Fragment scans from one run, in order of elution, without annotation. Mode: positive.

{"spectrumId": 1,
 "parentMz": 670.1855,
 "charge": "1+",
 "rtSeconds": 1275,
 "mz": [149.0448, 207.0323, 221.0843, 225.0428, 239.0947, 266.9989, 281.0508, 285.0092, 299.0614, 341.0176, 355.0697, 359.0280, 400.9845, 429.0882],
 "y": [356, 70, 466, 305, 161, 82, 182, 253, 144, 999, 627, 967, 170, 294]}

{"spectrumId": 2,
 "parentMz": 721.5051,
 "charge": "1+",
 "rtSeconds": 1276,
 "mz": [184.0732, 185.0768, 186.0777],
 "y": [999, 290, 152]}

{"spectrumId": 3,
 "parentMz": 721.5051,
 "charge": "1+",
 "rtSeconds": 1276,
 "mz": [184.0677, 185.1415, 186.1373, 478.7547, 479.4340, 480.4608, 481.4445, 663.5609, 704.5010],
 "y": [999, 380, 190, 43, 39, 35, 31, 35, 46]}

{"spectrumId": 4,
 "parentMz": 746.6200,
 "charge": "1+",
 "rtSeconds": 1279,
 "mz": [184.0642, 185.0741, 603.6629, 604.7196, 605.6462, 728.7561],
 "y": [999, 156, 74, 134, 843, 112]}

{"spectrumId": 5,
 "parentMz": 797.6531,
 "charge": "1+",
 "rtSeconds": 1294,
 "mz": [184.0792, 185.0261, 737.6434, 738.6166, 779.7859],
 "y": [999, 63, 55, 53, 149]}

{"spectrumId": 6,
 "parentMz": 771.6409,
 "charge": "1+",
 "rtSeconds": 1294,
 "mz": [184.0495, 711.6025, 712.5925, 753.7144],
 "y": [999, 161, 49, 123]}

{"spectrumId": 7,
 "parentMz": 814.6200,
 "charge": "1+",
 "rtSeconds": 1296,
 "mz": [184.0604, 185.0628, 771.5944],
 "y": [999, 183, 146]}

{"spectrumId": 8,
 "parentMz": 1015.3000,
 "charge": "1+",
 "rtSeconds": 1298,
 "mz": [281.0817, 355.1538, 357.1670, 429.2645, 430.1382, 431.1667, 505.2490, 506.1237, 728.4245, 895.8000, 964.6461, 965.5596, 966.4338, 980.1865],
 "y": [119, 260, 169, 151, 159, 193, 141, 189, 108, 98, 158, 331, 999, 304]}

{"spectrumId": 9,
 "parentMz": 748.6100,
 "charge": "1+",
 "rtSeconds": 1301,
 "mz": [183.9975, 185.0421, 186.0648],
 "y": [999, 221, 59]}

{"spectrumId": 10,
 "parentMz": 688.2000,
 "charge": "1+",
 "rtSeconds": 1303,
 "mz": [149.0448, 221.0841, 223.0801, 341.0165, 342.0175, 343.0152, 344.0156, 345.0137, 357.0676, 358.0685, 360.0288, 361.0261, 362.0259, 431.0864],
 "y": [442, 450, 320, 340, 423, 999, 358, 328, 704, 322, 353, 841, 359, 355]}

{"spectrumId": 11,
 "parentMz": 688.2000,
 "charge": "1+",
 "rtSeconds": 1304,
 "mz": [342.0888, 343.0252, 344.0461, 345.0336, 355.1926, 356.0583, 357.0816, 358.0791, 359.0393, 429.0855, 430.1176, 431.1044, 432.1096, 433.0709],
 "y": [48, 126, 48, 57, 69, 75, 192, 101, 111, 156, 251, 999, 571, 833]}

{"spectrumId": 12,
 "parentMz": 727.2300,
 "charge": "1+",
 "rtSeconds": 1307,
 "mz": [164.0287, 391.3851, 429.2241, 447.5270, 457.0891, 492.4186, 586.4987, 612.5455, 633.4473, 667.3539, 683.6625, 708.7462, 709.6935, 718.6246],
 "y": [75, 95, 68, 72, 101, 63, 84, 61, 67, 104, 999, 65, 239, 229]}

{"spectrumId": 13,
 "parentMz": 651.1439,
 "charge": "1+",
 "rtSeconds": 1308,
 "mz": [221.0719, 295.3126, 355.1980, 356.2241, 429.1522, 461.3632, 489.1856, 563.0940, 591.3234, 593.3810, 616.4427, 632.7126, 633.6380, 634.6946],
 "y": [999, 184, 905, 169, 427, 298, 874, 207, 220, 229, 171, 338, 242, 289]}

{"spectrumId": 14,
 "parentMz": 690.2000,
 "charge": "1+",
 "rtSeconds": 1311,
 "mz": [149.0452, 151.0408, 223.0803, 227.0401, 343.0157, 344.0163, 345.0135, 357.0668, 358.0688, 359.0651, 361.0270, 362.0254, 363.0234, 433.0864],
 "y": [460, 439, 468, 344, 809, 620, 999, 558, 594, 714, 903, 596, 973, 449]}

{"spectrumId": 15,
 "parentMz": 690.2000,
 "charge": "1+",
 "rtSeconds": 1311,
 "mz": [343.0695, 343.9865, 344.9815, 357.1653, 358.1735, 359.1173, 360.0921, 361.1699, 430.1217, 431.0552, 432.1008, 433.1140, 434.0960, 435.0827],
 "y": [74, 81, 94, 114, 101, 180, 67, 50, 118, 441, 520, 999, 469, 474]}

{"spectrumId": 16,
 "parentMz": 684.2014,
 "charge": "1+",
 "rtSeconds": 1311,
 "mz": [149.0449, 221.0844, 223.0636, 225.0429, 239.0949, 281.0508, 285.0094, 299.0615, 341.0178, 355.0699, 359.0283, 400.9849, 429.0887, 475.0033],
 "y": [364, 495, 79, 342, 187, 192, 217, 167, 999, 730, 970, 160, 466, 79]}

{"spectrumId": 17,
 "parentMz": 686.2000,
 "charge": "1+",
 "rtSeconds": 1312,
 "mz": [149.0448, 221.0842, 225.0432, 341.0180, 342.0176, 343.0155, 355.0699, 356.0700, 357.0675, 359.0284, 360.0288, 361.0261, 429.0890, 431.0871],
 "y": [619, 726, 478, 904, 495, 999, 721, 402, 752, 970, 545, 977, 311, 615]}

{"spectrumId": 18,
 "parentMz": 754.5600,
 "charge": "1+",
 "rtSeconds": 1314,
 "mz": [361.3412, 362.3201, 363.3211, 392.3770, 393.3233, 394.3269, 735.7180, 736.7036],
 "y": [143, 251, 167, 720, 999, 555, 87, 433]}

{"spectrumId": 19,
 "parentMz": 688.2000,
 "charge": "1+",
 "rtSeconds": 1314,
 "mz": [341.0367, 343.0985, 344.1220, 356.0472, 357.0745, 358.1886, 359.2357, 429.0368, 430.1760, 431.1333, 432.1548, 433.1149, 449.3344, 671.4910],
 "y": [65, 125, 67, 68, 185, 104, 103, 107, 247, 999, 584, 806, 58, 71]}

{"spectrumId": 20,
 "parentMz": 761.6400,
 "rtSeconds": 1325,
 "mz": [184.0876, 185.0602, 186.0679, 743.7300],
 "y": [999, 268, 110, 202]}

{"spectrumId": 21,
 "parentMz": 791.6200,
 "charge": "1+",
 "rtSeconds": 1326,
 "mz": [124.9997, 184.0732, 185.0768, 186.0775],
 "y": [37, 999, 282, 164]}

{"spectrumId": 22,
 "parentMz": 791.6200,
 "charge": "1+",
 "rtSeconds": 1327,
 "mz": [184.0782, 185.0609, 186.0757, 762.1354],
 "y": [999, 273, 132, 53]}

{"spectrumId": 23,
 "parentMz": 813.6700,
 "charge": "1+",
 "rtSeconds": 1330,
 "mz": [184.0787, 185.0280, 753.5724, 754.5898, 794.6705, 795.7051],
 "y": [999, 182, 144, 30, 220, 90]}

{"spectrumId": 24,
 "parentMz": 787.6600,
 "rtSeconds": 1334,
 "mz": [184.0685, 185.0832, 186.0902, 768.8560, 769.7626],
 "y": [999, 247, 71, 41, 156]}

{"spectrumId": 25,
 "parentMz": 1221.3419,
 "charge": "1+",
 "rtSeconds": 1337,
 "mz": [429.1436, 785.8298, 788.2878, 808.7054, 811.8085, 817.7093, 830.7411, 909.2292, 921.4949, 922.2383, 973.7634, 1186.5933, 1187.4390, 1214.0983],
 "y": [48, 119, 87, 46, 73, 999, 559, 91, 97, 47, 47, 104, 156, 62]}

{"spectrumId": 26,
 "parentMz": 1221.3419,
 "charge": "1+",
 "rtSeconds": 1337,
 "mz": [281.1053, 355.0738, 356.0655, 429.1766, 430.1216, 446.2599, 503.2993, 504.2516, 785.7861, 814.0966, 816.6382, 823.0729, 1185.6377, 1186.3881],
 "y": [196, 282, 184, 418, 383, 179, 243, 273, 594, 223, 212, 218, 464, 999]}

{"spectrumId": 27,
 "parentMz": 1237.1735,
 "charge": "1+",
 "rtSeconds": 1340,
 "mz": [832.0395, 832.8721, 1101.0223, 1115.1755, 1130.2488, 1131.1263, 1188.3674, 1189.1459, 1202.5283, 1203.2231, 1204.4360, 1205.0790, 1220.1925, 1221.1433],
 "y": [172, 94, 247, 217, 107, 540, 197, 999, 146, 316, 93, 215, 123, 589]}

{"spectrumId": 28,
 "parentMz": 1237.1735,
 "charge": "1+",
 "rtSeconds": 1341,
 "mz": [831.2222, 844.5326, 922.8605, 923.7603, 1100.1934, 1114.2255, 1129.2572, 1130.2223, 1188.0881, 1201.5441, 1202.2643, 1203.9929, 1218.9006, 1220.1360],
 "y": [370, 53, 77, 55, 281, 178, 157, 575, 999, 100, 360, 260, 104, 545]}

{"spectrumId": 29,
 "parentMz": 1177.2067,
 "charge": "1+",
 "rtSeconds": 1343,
 "mz": [951.1428, 967.3095, 1038.9276, 1040.3101, 1041.1941, 1055.0997, 1071.2554, 1127.6313, 1129.0602, 1142.7085, 1144.0936, 1145.1553, 1160.0554, 1161.1635],
 "y": [35, 76, 36, 71, 314, 284, 74, 40, 999, 35, 75, 315, 55, 387]}

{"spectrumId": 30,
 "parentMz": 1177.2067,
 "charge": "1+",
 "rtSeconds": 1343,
 "mz": [837.2079, 952.0637, 966.2013, 1039.3214, 1040.2673, 1054.1090, 1070.2845, 1128.1381, 1142.3177, 1143.4230, 1144.3376, 1158.8529, 1160.1866],
 "y": [30, 31, 78, 74, 264, 160, 134, 999, 83, 34, 190, 53, 559]}

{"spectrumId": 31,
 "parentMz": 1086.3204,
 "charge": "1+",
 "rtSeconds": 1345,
 "mz": [281.0547, 355.0849, 356.1145, 371.0965, 429.1151, 430.1559, 503.1395, 504.1254, 577.1434, 578.2480, 1036.5320, 1037.7247, 1038.4059, 1052.4995],
 "y": [192, 591, 367, 155, 440, 203, 258, 264, 209, 118, 123, 572, 999, 230]}

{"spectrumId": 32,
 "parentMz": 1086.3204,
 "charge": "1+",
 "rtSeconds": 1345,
 "mz": [281.1120, 341.0489, 355.0978, 371.0924, 429.0798, 445.1169, 503.0875, 577.0744, 982.3535, 1021.1511, 1036.0465, 1037.2598, 1051.2863, 1070.1826],
 "y": [109, 92, 521, 70, 414, 110, 379, 155, 61, 67, 153, 999, 212, 94]}

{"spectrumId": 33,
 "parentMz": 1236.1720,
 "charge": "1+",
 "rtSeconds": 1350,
 "mz": [830.9640, 831.6889, 1026.0240, 1099.1335, 1100.0424, 1113.3136, 1114.1241, 1130.0468, 1188.0444, 1202.0128, 1202.9602, 1204.0857, 1219.0902, 1220.0696],
 "y": [41, 55, 67, 58, 366, 62, 242, 113, 999, 473, 53, 304, 144, 612]}

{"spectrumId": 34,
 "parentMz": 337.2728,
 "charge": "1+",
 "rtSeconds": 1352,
 "mz": [81.0759, 95.0854, 109.0721, 121.0928, 123.1325, 135.0955, 147.1029, 149.1146, 161.1186, 163.1883, 175.1529, 245.2333, 263.2315, 319.2764],
 "y": [183, 257, 220, 220, 164, 178, 128, 189, 183, 211, 129, 736, 999, 455]}

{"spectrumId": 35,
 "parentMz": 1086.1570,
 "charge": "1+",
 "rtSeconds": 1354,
 "mz": [966.0054, 1053.4250, 1054.1149, 1068.9028, 1070.0876],
 "y": [53, 131, 693, 75, 999]}

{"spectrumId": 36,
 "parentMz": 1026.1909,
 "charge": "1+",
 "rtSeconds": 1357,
 "mz": [149.0448, 221.0844, 225.0419, 400.9853, 460.9506, 461.9532, 534.9676, 535.9713, 594.9395, 595.9365, 655.9016, 728.9254, 729.9228, 743.9783],
 "y": [966, 442, 165, 258, 256, 209, 200, 282, 282, 404, 245, 445, 999, 220]}

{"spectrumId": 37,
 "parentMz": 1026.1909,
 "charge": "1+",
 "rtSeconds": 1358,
 "mz": [905.3648, 906.1815, 993.5572, 994.2509, 995.0048, 1009.6735, 1010.2959],
 "y": [33, 166, 200, 999, 35, 92, 230]}

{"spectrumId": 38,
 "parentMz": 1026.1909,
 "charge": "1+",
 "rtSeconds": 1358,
 "mz": [149.0448, 221.0841, 225.0428, 239.0943, 299.0612, 400.9849, 460.9521, 534.9703, 594.9374, 608.9882, 654.9036, 668.9541, 728.9231, 742.9745],
 "y": [704, 473, 192, 178, 168, 236, 317, 295, 481, 166, 309, 159, 999, 224]}

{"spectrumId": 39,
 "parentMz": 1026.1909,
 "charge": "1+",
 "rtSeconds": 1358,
 "mz": [905.1610, 993.2018, 1009.1638],
 "y": [175, 999, 245]}

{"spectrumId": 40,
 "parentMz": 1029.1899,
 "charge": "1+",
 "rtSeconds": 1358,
 "mz": [907.2684, 908.2224, 996.1904, 1010.9482, 1012.1973],
 "y": [32, 139, 999, 31, 241]}

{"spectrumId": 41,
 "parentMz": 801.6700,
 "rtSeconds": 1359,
 "mz": [184.0945, 185.0702, 782.7311, 783.7658],
 "y": [999, 156, 171, 89]}

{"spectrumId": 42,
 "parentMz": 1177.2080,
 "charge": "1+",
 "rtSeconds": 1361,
 "mz": [792.5377, 966.4480, 967.2122, 1040.2385, 1041.1520, 1055.0109, 1071.2748, 1129.0912, 1142.5757, 1143.2725, 1144.6736, 1145.2765, 1159.8376, 1161.0499],
 "y": [68, 36, 71, 87, 326, 191, 51, 714, 236, 999, 44, 272, 75, 549]}

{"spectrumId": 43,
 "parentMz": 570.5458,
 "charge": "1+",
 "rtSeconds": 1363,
 "mz": [123.1244, 137.1122, 207.1940, 225.2146, 254.3008, 272.3236, 299.2426, 328.3753, 496.5462, 553.4628],
 "y": [47, 51, 55, 487, 218, 999, 494, 193, 81, 57]}

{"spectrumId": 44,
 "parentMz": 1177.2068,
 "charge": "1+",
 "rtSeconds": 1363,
 "mz": [952.1819, 965.1611, 966.1407, 1039.4109, 1040.1744, 1054.2877, 1070.2849, 1127.6371, 1128.2384, 1141.6547, 1142.3011, 1144.1251, 1158.8871, 1160.1813],
 "y": [105, 61, 150, 141, 695, 188, 102, 199, 999, 275, 939, 263, 74, 711]}

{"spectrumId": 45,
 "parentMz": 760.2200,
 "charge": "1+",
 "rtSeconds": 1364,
 "mz": [149.0448, 221.0842, 225.0428, 281.0507, 282.0512, 283.0480, 299.0613, 301.0585, 341.0175, 343.0158, 359.0282, 361.0261, 415.0361, 417.0345],
 "y": [999, 629, 443, 970, 395, 465, 868, 423, 572, 418, 543, 432, 398, 492]}

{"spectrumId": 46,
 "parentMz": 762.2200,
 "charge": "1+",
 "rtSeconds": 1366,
 "mz": [149.0447, 151.0412, 221.0844, 223.0802, 281.0505, 282.0510, 283.0481, 299.0612, 300.0616, 301.0585, 343.0152, 357.0677, 361.0260, 417.0345],
 "y": [999, 353, 511, 346, 672, 441, 778, 647, 415, 704, 570, 467, 540, 526]}

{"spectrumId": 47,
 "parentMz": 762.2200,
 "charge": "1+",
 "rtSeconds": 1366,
 "mz": [281.0291, 282.0680, 283.0414, 284.0440, 357.1455, 430.1133, 431.0709, 432.0459, 433.0639, 504.1425, 505.0898, 506.0979, 507.0947, 745.0040],
 "y": [642, 445, 905, 276, 207, 230, 609, 323, 381, 260, 992, 636, 999, 198]}

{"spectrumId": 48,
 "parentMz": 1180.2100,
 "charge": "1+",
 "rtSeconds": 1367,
 "mz": [793.1205, 793.8982, 884.8525, 969.2958, 1041.2239, 1042.6316, 1043.3234, 1057.1920, 1073.1398, 1131.1454, 1145.2317, 1147.3300, 1162.6877, 1163.3055],
 "y": [385, 320, 147, 87, 68, 166, 290, 83, 91, 664, 999, 214, 62, 164]}

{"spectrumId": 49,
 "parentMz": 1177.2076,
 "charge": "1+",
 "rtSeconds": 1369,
 "mz": [792.8896, 968.3518, 1040.1765, 1041.2073, 1042.0349, 1053.9855, 1056.2415, 1072.3168, 1129.6272, 1130.2623, 1144.0474, 1144.8413, 1146.0585, 1162.2606],
 "y": [173, 58, 99, 96, 344, 39, 116, 130, 98, 484, 999, 89, 123, 149]}

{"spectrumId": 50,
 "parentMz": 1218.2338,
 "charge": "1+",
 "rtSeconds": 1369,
 "mz": [790.1158, 806.2225, 807.2104, 813.2507, 819.2337, 820.0375, 820.7526, 822.9650, 831.9270, 833.4916, 897.0522, 910.8246, 925.2761, 1158.7271],
 "y": [374, 431, 310, 175, 999, 671, 305, 200, 217, 184, 146, 469, 129, 149]}

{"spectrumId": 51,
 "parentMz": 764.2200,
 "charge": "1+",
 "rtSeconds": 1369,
 "mz": [149.0447, 151.0415, 221.0843, 223.0806, 283.0477, 284.0491, 301.0584, 343.0157, 345.0135, 361.0257, 362.0251, 363.0244, 419.0329, 639.5880],
 "y": [762, 575, 326, 458, 771, 387, 612, 464, 386, 493, 335, 328, 371, 999]}

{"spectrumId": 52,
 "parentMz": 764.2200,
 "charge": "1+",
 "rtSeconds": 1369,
 "mz": [281.0190, 281.9921, 283.0454, 284.0270, 285.0345, 431.0854, 432.1266, 433.0858, 505.1197, 506.1042, 507.1072, 508.1016, 509.0787, 639.6078],
 "y": [268, 325, 689, 451, 355, 260, 317, 496, 243, 361, 999, 519, 597, 947]}

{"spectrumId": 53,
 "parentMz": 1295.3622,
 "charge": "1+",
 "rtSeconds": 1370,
 "mz": [341.1616, 342.1200, 355.1191, 356.1250, 429.1238, 430.1285, 431.1137, 445.1669, 505.3167, 726.1041, 819.2073, 1259.3641, 1261.1688, 1261.8717],
 "y": [46, 46, 196, 46, 187, 155, 84, 49, 83, 47, 50, 98, 999, 50]}

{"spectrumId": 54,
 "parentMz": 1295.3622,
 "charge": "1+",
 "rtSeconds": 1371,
 "mz": [325.0291, 355.1698, 356.1378, 429.1780, 430.2057, 445.3082, 446.0585, 503.2426, 504.3173, 1021.4250, 1037.0521, 1259.3921, 1260.4553, 1295.3534],
 "y": [151, 384, 219, 517, 132, 114, 102, 503, 180, 110, 113, 506, 999, 203]}

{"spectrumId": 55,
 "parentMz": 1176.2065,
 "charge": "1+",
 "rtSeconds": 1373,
 "mz": [967.2347, 1040.2981, 1041.2676, 1055.1949, 1071.3456, 1127.8666, 1129.1642, 1142.1488, 1143.2070, 1145.0825, 1160.2203, 1161.1251],
 "y": [87, 89, 251, 177, 86, 35, 506, 101, 999, 220, 66, 262]}

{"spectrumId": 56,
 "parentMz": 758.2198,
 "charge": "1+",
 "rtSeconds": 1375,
 "mz": [149.0448, 221.0842, 225.0428, 239.0947, 281.0508, 285.0096, 299.0615, 326.9654, 341.0177, 344.9762, 355.0698, 359.0280, 415.0361, 429.0883],
 "y": [720, 494, 350, 203, 999, 174, 894, 143, 702, 221, 478, 634, 572, 151]}

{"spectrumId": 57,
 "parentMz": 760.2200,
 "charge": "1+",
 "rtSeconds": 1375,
 "mz": [149.0448, 184.0731, 221.0841, 225.0424, 281.0506, 282.0519, 283.0478, 299.0615, 341.0179, 343.0152, 355.0702, 359.0277, 361.0257, 417.0344],
 "y": [983, 959, 555, 462, 999, 344, 374, 735, 440, 388, 369, 489, 490, 492]}

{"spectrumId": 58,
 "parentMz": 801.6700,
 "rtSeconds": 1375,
 "mz": [184.0940, 185.0488, 186.1459, 782.7817, 783.7715],
 "y": [999, 199, 50, 81, 129]}

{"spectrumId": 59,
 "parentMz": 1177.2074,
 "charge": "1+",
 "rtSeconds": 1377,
 "mz": [537.9864, 951.3040, 952.2344, 966.2521, 1039.4330, 1040.2576, 1054.3362, 1070.2271, 1089.3257, 1128.2360, 1142.1987, 1144.3323, 1159.5103, 1160.3612],
 "y": [46, 47, 49, 55, 118, 144, 86, 277, 42, 448, 473, 192, 233, 999]}

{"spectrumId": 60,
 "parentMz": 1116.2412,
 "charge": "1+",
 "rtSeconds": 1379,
 "mz": [262.1957, 612.6667, 630.6127, 631.7126, 954.7280, 980.2407, 992.9631, 994.0969, 1009.3486, 1010.1631, 1068.3499, 1082.2454, 1084.1915, 1099.9960],
 "y": [201, 251, 604, 256, 207, 153, 144, 999, 171, 699, 352, 225, 149, 692]}

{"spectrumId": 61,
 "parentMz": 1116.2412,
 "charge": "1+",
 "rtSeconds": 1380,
 "mz": [262.1963, 612.6431, 630.5999, 905.1820, 954.8279, 979.2458, 993.0627, 1008.4294, 1009.1356, 1067.1010, 1081.1383, 1083.2687, 1098.6333, 1099.3225],
 "y": [91, 279, 465, 167, 188, 231, 999, 163, 801, 509, 113, 140, 192, 552]}

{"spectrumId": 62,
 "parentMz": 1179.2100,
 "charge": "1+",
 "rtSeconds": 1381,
 "mz": [695.6586, 847.5918, 1019.5575, 1041.2576, 1042.1553, 1072.0757, 1118.9001, 1120.0453, 1122.0562, 1129.3240, 1130.3358, 1144.3425, 1146.3245, 1162.2260],
 "y": [115, 112, 108, 145, 252, 265, 136, 112, 113, 199, 344, 406, 202, 999]}

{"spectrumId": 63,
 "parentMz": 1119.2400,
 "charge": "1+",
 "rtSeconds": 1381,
 "mz": [614.7957, 631.8087, 908.2781, 982.3511, 994.3280, 995.4221, 996.2484, 1011.4570, 1012.3628, 1070.3185, 1084.5007, 1086.4965, 1100.8434, 1102.2911],
 "y": [127, 131, 118, 216, 129, 481, 962, 354, 921, 570, 311, 254, 134, 999]}

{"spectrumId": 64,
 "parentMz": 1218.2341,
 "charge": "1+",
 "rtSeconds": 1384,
 "mz": [606.5523, 783.8096, 818.7114, 819.9607, 825.9984, 848.9666, 896.6484, 899.1241, 928.8388, 1131.0231, 1156.9537, 1158.9736, 1165.2841, 1201.9982],
 "y": [296, 303, 413, 636, 324, 230, 251, 435, 281, 999, 403, 247, 287, 234]}

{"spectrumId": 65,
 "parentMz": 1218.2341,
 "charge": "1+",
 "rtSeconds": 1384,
 "mz": [376.9822, 728.5841, 813.9597, 818.7357, 825.2337, 828.9036, 903.3792, 957.8502, 1012.0692, 1041.1147, 1055.2168, 1130.1418, 1159.6519, 1200.9304],
 "y": [403, 385, 934, 379, 850, 372, 712, 400, 790, 403, 439, 925, 715, 999]}

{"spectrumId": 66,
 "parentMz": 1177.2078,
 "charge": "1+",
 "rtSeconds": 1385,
 "mz": [433.3061, 548.2645, 770.6985, 797.7343, 817.4997, 838.8701, 989.7868, 1054.5149, 1118.6713, 1128.7374, 1129.3989, 1145.2893, 1160.1664, 1161.2351],
 "y": [282, 251, 275, 195, 233, 194, 407, 450, 821, 811, 999, 206, 829, 914]}

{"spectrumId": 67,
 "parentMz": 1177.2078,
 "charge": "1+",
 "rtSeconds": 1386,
 "mz": [489.2730, 653.5330, 662.4492, 723.7186, 825.6675, 898.8409, 1015.6776, 1036.7791, 1072.3436, 1089.1879, 1110.8982, 1118.3292, 1129.7749, 1142.2563],
 "y": [237, 230, 324, 366, 201, 337, 216, 553, 395, 440, 999, 948, 464, 204]}

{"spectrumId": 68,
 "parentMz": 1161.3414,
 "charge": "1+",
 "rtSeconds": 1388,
 "mz": [341.0851, 355.0596, 505.1266, 830.6983, 839.7595, 878.6716, 899.6261, 914.6877, 1103.7899, 1111.3435, 1112.7949, 1113.5614, 1143.7729, 1145.0332],
 "y": [371, 335, 452, 362, 229, 223, 254, 249, 920, 257, 718, 999, 284, 291]}

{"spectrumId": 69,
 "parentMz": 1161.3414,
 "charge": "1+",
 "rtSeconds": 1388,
 "mz": [267.0625, 281.0274, 429.4133, 502.7383, 504.1242, 876.4445, 877.0791, 979.8787, 1020.6191, 1074.1423, 1100.9432, 1112.7043, 1126.4191, 1129.6345],
 "y": [221, 466, 612, 266, 477, 999, 244, 486, 400, 238, 281, 557, 516, 477]}

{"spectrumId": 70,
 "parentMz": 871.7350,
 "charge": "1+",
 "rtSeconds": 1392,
 "mz": [495.8581, 557.7706, 595.4313, 633.7001, 688.6777, 689.6953, 811.7556, 812.7017, 813.8260, 825.9500, 837.9273, 843.3499, 854.0466, 854.8611],
 "y": [57, 73, 43, 53, 947, 205, 148, 609, 999, 75, 44, 60, 254, 64]}

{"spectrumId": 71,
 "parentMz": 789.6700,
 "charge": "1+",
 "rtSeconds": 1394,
 "mz": [184.0966, 185.0468, 770.7905, 771.8149],
 "y": [999, 178, 164, 72]}

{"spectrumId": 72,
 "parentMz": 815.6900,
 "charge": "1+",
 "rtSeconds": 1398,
 "mz": [184.0775, 185.1063, 186.1020, 797.7941],
 "y": [999, 286, 104, 305]}

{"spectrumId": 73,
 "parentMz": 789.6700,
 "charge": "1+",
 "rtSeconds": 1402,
 "mz": [184.0342, 185.0437, 186.0215, 770.6896, 771.6709],
 "y": [999, 184, 59, 80, 156]}

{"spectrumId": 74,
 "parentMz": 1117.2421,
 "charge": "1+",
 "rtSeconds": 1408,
 "mz": [614.6612, 632.7716, 794.7894, 956.9848, 981.2386, 994.7067, 995.4302, 1009.1996, 1010.3898, 1011.2387, 1069.2212, 1082.3555, 1083.3351, 1085.4069],
 "y": [356, 483, 119, 209, 453, 94, 286, 106, 298, 999, 489, 143, 631, 235]}

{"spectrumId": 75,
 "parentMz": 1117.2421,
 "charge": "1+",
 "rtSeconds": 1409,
 "mz": [835.8157, 905.5201, 906.2062, 980.2519, 994.2907, 1009.0270, 1010.2559, 1029.2489, 1058.8921, 1068.2527, 1080.9791, 1082.2937, 1084.1486, 1100.2056],
 "y": [76, 73, 73, 440, 273, 150, 999, 87, 64, 500, 80, 659, 305, 150]}

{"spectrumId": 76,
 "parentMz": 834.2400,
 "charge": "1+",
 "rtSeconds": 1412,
 "mz": [149.0448, 221.0842, 225.0428, 239.0946, 281.0508, 282.0507, 285.0093, 299.0615, 355.0697, 356.0704, 357.0674, 359.0280, 415.0357, 417.0340],
 "y": [561, 640, 291, 218, 522, 187, 248, 454, 999, 495, 694, 221, 187, 213]}

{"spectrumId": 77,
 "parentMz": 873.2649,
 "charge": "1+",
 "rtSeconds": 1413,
 "mz": [309.3360, 341.6752, 383.1358, 690.5953, 711.6548, 732.5981, 757.8074, 812.8311, 813.7098, 814.5911, 837.9717, 842.0385, 854.8900, 855.7982],
 "y": [130, 121, 156, 354, 214, 136, 134, 169, 999, 519, 146, 152, 207, 237]}

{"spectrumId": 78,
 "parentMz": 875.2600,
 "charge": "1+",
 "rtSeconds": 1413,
 "mz": [184.1435, 355.0340, 541.4261, 550.4885, 590.0148, 639.6324, 689.8167, 692.6083, 745.7582, 815.6819, 816.7350, 836.7007, 840.0857, 857.8670],
 "y": [317, 130, 88, 81, 83, 126, 120, 374, 207, 999, 783, 121, 134, 227]}

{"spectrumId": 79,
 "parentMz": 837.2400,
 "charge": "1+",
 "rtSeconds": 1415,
 "mz": [146.9818, 149.0449, 221.0845, 223.0811, 283.0474, 301.0584, 355.0691, 356.0706, 357.0679, 358.0677, 653.6040, 654.6154, 777.5975, 778.6068],
 "y": [277, 215, 166, 139, 128, 128, 146, 235, 327, 272, 999, 784, 379, 410]}

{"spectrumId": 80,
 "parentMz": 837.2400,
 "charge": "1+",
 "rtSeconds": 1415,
 "mz": [282.0246, 283.0482, 284.0256, 355.1019, 356.0769, 357.0716, 358.0656, 359.0445, 360.0392, 506.0963, 507.1404, 777.6818, 778.6384, 820.0731],
 "y": [48, 88, 45, 146, 224, 394, 309, 163, 72, 74, 46, 472, 999, 72]}

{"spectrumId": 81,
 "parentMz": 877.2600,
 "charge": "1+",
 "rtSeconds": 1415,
 "mz": [184.1842, 327.4010, 577.7679, 637.4924, 694.7277, 714.5565, 782.9797, 788.9844, 806.0192, 817.8220, 818.6307, 859.0573, 859.8469, 860.8805],
 "y": [999, 178, 169, 497, 384, 180, 181, 327, 172, 478, 803, 581, 198, 187]}

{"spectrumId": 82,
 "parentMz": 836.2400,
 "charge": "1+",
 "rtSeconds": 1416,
 "mz": [149.0449, 221.0845, 223.0809, 281.0508, 283.0480, 299.0620, 301.0587, 355.0697, 356.0709, 357.0674, 358.0683, 359.0631, 417.0353, 652.6006],
 "y": [511, 448, 287, 312, 290, 307, 300, 546, 443, 999, 313, 229, 217, 641]}

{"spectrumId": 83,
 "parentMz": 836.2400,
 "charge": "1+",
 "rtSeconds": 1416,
 "mz": [281.0841, 283.1348, 355.0907, 356.0917, 357.0950, 358.0645, 359.0756, 431.2160, 505.1199, 506.2239, 507.2194, 776.6874, 777.7269, 819.2679],
 "y": [140, 185, 533, 510, 999, 428, 345, 126, 234, 115, 164, 694, 325, 136]}

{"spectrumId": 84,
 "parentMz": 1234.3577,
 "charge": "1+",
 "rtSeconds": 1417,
 "mz": [355.1471, 356.1155, 429.1243, 430.1683, 820.7729, 827.7740, 828.6552, 834.3314, 835.1257, 919.8519, 963.7360, 1146.8323, 1186.0386, 1216.9600],
 "y": [300, 201, 480, 230, 276, 999, 194, 529, 202, 180, 156, 144, 743, 222]}

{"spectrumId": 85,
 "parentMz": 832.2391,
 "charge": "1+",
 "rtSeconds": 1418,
 "mz": [149.0448, 221.0842, 225.0428, 239.0948, 266.9990, 281.0507, 285.0092, 299.0614, 341.0175, 344.9761, 355.0697, 359.0282, 400.9843, 415.0362],
 "y": [290, 453, 179, 169, 91, 421, 213, 364, 218, 82, 999, 214, 99, 248]}

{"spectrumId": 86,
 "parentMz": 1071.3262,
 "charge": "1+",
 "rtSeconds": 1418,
 "mz": [281.1735, 341.1523, 355.1294, 356.0813, 357.1011, 371.1790, 372.1132, 373.2082, 429.1707, 430.2014, 431.1449, 445.1819, 446.1905, 447.1342],
 "y": [203, 228, 603, 196, 264, 999, 444, 401, 252, 252, 268, 831, 259, 382]}

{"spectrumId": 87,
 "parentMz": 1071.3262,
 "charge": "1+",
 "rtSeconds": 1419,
 "mz": [267.0190, 281.1388, 324.9702, 341.0190, 342.0184, 355.0877, 356.1547, 371.0720, 372.1929, 429.1144, 430.1046, 445.1934, 446.1491, 503.2365],
 "y": [266, 179, 243, 496, 229, 621, 460, 999, 500, 612, 368, 824, 621, 218]}

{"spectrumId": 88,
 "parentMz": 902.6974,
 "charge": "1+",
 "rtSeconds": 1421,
 "mz": [184.0528, 592.4764, 719.7780, 841.8030, 842.6749, 843.6288, 883.7480, 884.6515, 902.7057],
 "y": [999, 80, 37, 46, 422, 201, 58, 99, 538]}

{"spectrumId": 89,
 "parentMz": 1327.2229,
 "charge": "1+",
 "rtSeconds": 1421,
 "mz": [823.9362, 924.8257, 925.8946, 1013.5742, 1203.2637, 1205.2957, 1221.3563, 1242.8540, 1268.2533, 1277.4131, 1279.1497, 1293.3104, 1310.2037, 1311.1033],
 "y": [261, 180, 148, 181, 138, 204, 294, 137, 180, 251, 999, 180, 582, 143]}

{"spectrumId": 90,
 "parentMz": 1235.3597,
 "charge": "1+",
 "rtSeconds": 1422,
 "mz": [815.8813, 820.9620, 822.0526, 823.7739, 828.7889, 835.9264, 837.1547, 928.8096, 1015.0072, 1174.8921, 1179.2805, 1188.3687, 1202.1045, 1219.8856],
 "y": [425, 483, 439, 594, 389, 483, 891, 572, 400, 830, 444, 999, 831, 623]}

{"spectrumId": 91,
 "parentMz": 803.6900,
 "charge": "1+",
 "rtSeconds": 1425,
 "mz": [184.0674, 185.0502, 784.7963, 785.8000],
 "y": [999, 161, 180, 85]}

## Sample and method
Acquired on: LTQ Velos ETD
Study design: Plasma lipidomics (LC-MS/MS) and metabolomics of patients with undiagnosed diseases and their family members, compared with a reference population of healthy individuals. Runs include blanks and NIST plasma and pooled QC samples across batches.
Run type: pooled QC
Method: LC-MS/MS lipidomics, positive mode
Study: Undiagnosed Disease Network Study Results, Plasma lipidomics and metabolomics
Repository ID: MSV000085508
